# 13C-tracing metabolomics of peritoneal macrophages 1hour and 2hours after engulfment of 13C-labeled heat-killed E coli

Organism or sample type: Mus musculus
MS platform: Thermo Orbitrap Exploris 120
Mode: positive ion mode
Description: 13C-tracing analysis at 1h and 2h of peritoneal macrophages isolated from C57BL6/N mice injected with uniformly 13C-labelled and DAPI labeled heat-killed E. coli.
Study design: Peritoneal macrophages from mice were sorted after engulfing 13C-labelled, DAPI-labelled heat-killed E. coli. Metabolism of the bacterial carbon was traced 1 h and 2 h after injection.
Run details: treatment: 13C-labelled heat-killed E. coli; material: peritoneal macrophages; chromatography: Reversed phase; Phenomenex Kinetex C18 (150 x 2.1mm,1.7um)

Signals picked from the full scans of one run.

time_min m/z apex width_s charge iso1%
0.03 97.515 5.6e5 6 - -
0.04 181.996 9.8e4 1 - -
0.05 81.521 9.4e5 2 - -
0.05 102.034 5.2e5 2 - -
0.06 68.994 2.0e5 4 - -
0.06 158.003 3.4e5 13 - -
0.06 112.528 7.4e4 11 - -
0.07 186.956 2.4e5 3 - -
0.07 89.008 1.5e5 27 - -
0.07 102.034 5.1e5 2 - -
0.07 98.014 2.5e5 23 - -
0.07 181.996 9.0e4 2 - -
0.08 141.114 3.0e5 2 - -
0.08 118.528 2.9e5 3 - -
0.09 90.507 3.8e5 3 - -
0.10 68.993 1.7e5 2 - -
0.10 102.034 4.8e5 2 - -
0.10 125.986 2.2e5 6 - -
0.11 184.986 4.0e5 2 - -
0.12 81.521 9.0e5 8 - -
0.12 68.994 1.7e5 4 - -
0.14 100.510 8.3e5 1 - -
0.14 199.988 1.7e5 9 - -
0.15 90.507 5.2e5 2 - -
0.15 181.996 9.0e4 4 - -
0.15 184.986 4.2e5 2 - -
0.16 118.528 2.8e5 6 - -
0.17 181.996 8.8e4 5 - -
0.17 100.510 9.9e5 6 - -
0.17 143.959 7.3e4 6 - -
0.17 184.986 4.4e5 4 - -
0.19 90.507 5.5e5 4 - -
0.19 97.515 4.6e5 2 - -
0.19 140.996 7.0e4 30 - -
0.20 102.034 5.1e5 4 - -
0.20 112.520 6.8e4 2 - -
0.21 68.994 1.6e5 2 - -
0.21 161.970 8.5e4 27 - -
0.21 97.515 4.4e5 3 - -
0.22 118.528 2.8e5 20 - -
0.22 100.014 1.8e5 28 - -
0.23 108.518 1.1e5 27 - -
0.23 90.507 5.3e5 4 - -
0.23 125.986 2.1e5 4 - -
0.24 102.034 4.7e5 4 - -
0.24 112.520 5.7e4 4 - -
0.24 184.986 4.3e5 3 - -
0.25 276.897 7.3e4 26 - -
0.26 91.505 2.1e5 31 - -
0.26 101.011 5.6e4 5 - -
0.26 141.114 2.9e5 13 - -
0.27 101.012 6.0e4 4 - -
0.29 184.986 4.6e5 2 - -
0.29 77.999 2.9e5 9 - -
0.29 112.520 6.5e4 3 - -
0.30 68.993 1.7e5 3 - -
0.30 125.986 2.0e5 3 - -
0.31 241.884 6.2e4 23 - -
0.31 143.959 7.4e4 7 - -
0.32 184.986 4.4e5 1 - -
0.32 97.515 4.3e5 8 - -
0.32 148.977 2.4e5 14 - -
0.33 141.114 3.0e5 4 - -
0.33 143.959 6.4e4 4 - -
0.34 303.884 8.4e4 26 - -
0.34 112.018 5.8e5 3 - -
0.34 149.956 8.4e4 25 - -
0.35 102.034 4.8e5 6 - -
0.35 181.996 7.9e4 5 - -
0.35 68.993 1.5e5 3 - -
0.35 78.999 5.7e4 21 - -
0.35 184.961 5.5e4 24 - -
0.36 169.977 1.1e5 27 - -
0.36 282.910 9.1e4 23 - -
0.38 148.977 2.4e5 3 - -
0.40 171.993 3.6e5 17 - -
0.40 112.520 6.0e4 3 - -
0.40 99.531 3.1e5 15 - -
0.40 68.993 1.4e5 2 - -
0.41 118.086 1.9e5 11 - -
0.41 184.986 3.9e5 5 - -
0.41 130.967 2.5e5 26 - -
0.42 141.114 3.0e5 2 - -
0.42 181.996 7.7e4 5 - -
0.42 102.034 4.6e5 5 - -
0.42 90.009 2.3e5 9 - -
0.43 100.510 7.8e5 3 - -
0.43 176.972 5.7e5 24 1 5
0.44 158.003 3.5e5 21 - -
0.44 159.965 8.7e4 25 - -
0.44 146.961 6.6e4 25 - -
0.44 141.114 2.9e5 5 - -
0.45 184.986 3.8e5 1 - -
0.46 97.515 4.3e5 8 - -
0.46 113.964 1.1e6 4 - -
0.46 77.999 2.6e5 5 - -
0.47 68.993 1.4e5 3 - -
0.47 236.939 6.7e4 25 - -
0.48 199.988 3.3e5 22 - -
0.48 181.996 7.9e4 6 - -
0.49 186.956 8.2e5 26 - -
0.49 148.977 2.5e5 3 - -
0.50 102.034 4.6e5 3 - -
0.51 184.986 3.9e5 4 - -
0.51 201.008 3.3e5 27 1 7
0.51 128.951 1.9e5 26 - -
0.51 141.114 2.7e5 1 - -
0.51 204.967 1.3e5 25 - -
0.52 102.034 4.7e5 1 - -
0.52 184.986 3.8e5 4 - -
0.52 112.520 5.4e4 2 - -
0.53 100.510 8.4e5 4 - -
0.53 68.993 1.4e5 3 - -
0.53 219.019 5.5e4 25 - -
0.53 113.964 1.1e6 4 - -
0.53 171.993 3.7e5 10 - -
0.53 199.988 2.9e5 3 - -
0.53 156.966 1.5e5 26 - -
0.54 91.028 3.5e5 1 - -
0.54 110.542 4.1e5 1 - -
0.54 95.044 3.7e5 1 - -
0.55 111.020 1.1e6 1 - -
0.55 94.546 4.2e5 1 - -
0.55 74.032 4.0e5 1 - -
0.55 111.550 3.4e5 2 - -
0.55 104.542 1.4e5 2 - -
0.55 220.202 1.3e5 3 - -
0.55 104.031 7.3e4 2 - -
0.55 243.922 6.7e4 2 - -
0.55 166.114 6.3e4 2 - -
0.55 143.997 9.3e5 2 - -
0.55 128.019 9.0e5 2 1 12
0.55 83.039 7.5e5 1 - -
0.55 136.146 6.4e5 1 - -
0.55 123.040 6.2e5 2 1 11
0.55 102.553 5.4e5 2 - -
0.55 74.531 5.4e5 2 - -
0.55 110.009 5.0e5 2 1 13
0.55 82.022 3.7e5 2 - -
0.55 152.036 2.8e5 2 - -
0.55 102.536 2.6e5 2 - -
0.55 239.967 1.6e5 2 - -
0.55 91.025 1.4e5 2 - -
0.55 257.977 1.4e5 1 - -
0.55 156.593 1.3e5 2 - -
0.55 100.025 1.3e5 2 - -
0.55 242.000 1.2e5 1 - -
0.55 146.030 1.1e5 2 - -
0.55 91.524 1.1e5 2 - -
0.55 255.944 1.1e5 2 - -
0.55 72.028 1.0e5 2 - -
0.55 79.520 9.6e4 2 - -
0.55 142.590 9.3e4 2 - -
0.55 139.018 7.9e4 2 - -
0.55 100.042 7.9e4 2 - -
0.55 255.939 7.6e4 2 - -
0.55 244.947 7.5e4 2 - -
0.55 250.960 7.3e4 2 - -
0.55 71.529 7.2e4 2 - -
0.55 225.911 7.0e4 2 - -
0.55 103.552 6.6e4 1 - -
0.55 91.045 6.4e4 2 - -
0.55 103.053 6.3e4 2 - -
0.55 232.928 6.2e4 1 - -
0.55 265.016 6.1e4 1 - -
0.55 103.050 6.1e4 2 - -
0.55 227.945 5.9e4 2 - -
0.55 253.011 5.8e4 2 - -
0.55 325.965 5.8e4 1 - -
0.55 266.938 5.6e4 2 - -
0.56 182.985 1.1e6 2 - -
0.56 112.087 6.4e5 2 1 5
0.56 94.546 5.7e5 1 - -
0.56 88.023 5.5e5 2 - -
0.56 92.522 3.3e5 2 - -
0.56 74.033 3.3e5 2 - -
0.56 91.543 2.9e5 2 - -
0.56 111.039 2.8e5 2 - -
0.56 108.140 2.4e5 2 - -
0.56 97.992 2.2e5 2 - -
0.56 235.000 2.0e5 2 - -
0.56 103.561 1.9e5 2 - -
0.56 84.960 1.8e5 2 - -
0.56 169.046 1.8e5 2 - -
0.56 141.051 1.2e5 2 - -
0.56 90.028 1.2e5 2 - -
0.56 271.917 1.1e5 2 - -
0.56 185.023 1.1e5 2 - -
0.56 161.970 7.9e4 4 - -
0.56 96.553 7.8e4 2 - -
0.56 152.111 7.4e4 2 - -
0.56 250.212 6.8e4 2 - -
0.56 82.014 6.8e4 2 - -
0.56 162.007 6.6e4 2 - -
0.56 260.924 6.5e4 2 - -
0.56 159.962 6.3e4 25 - -
0.56 81.014 5.4e4 1 - -
0.56 130.086 5.7e5 1 1 13
0.56 159.969 4.0e5 2 - -
0.56 68.576 3.9e5 1 - -
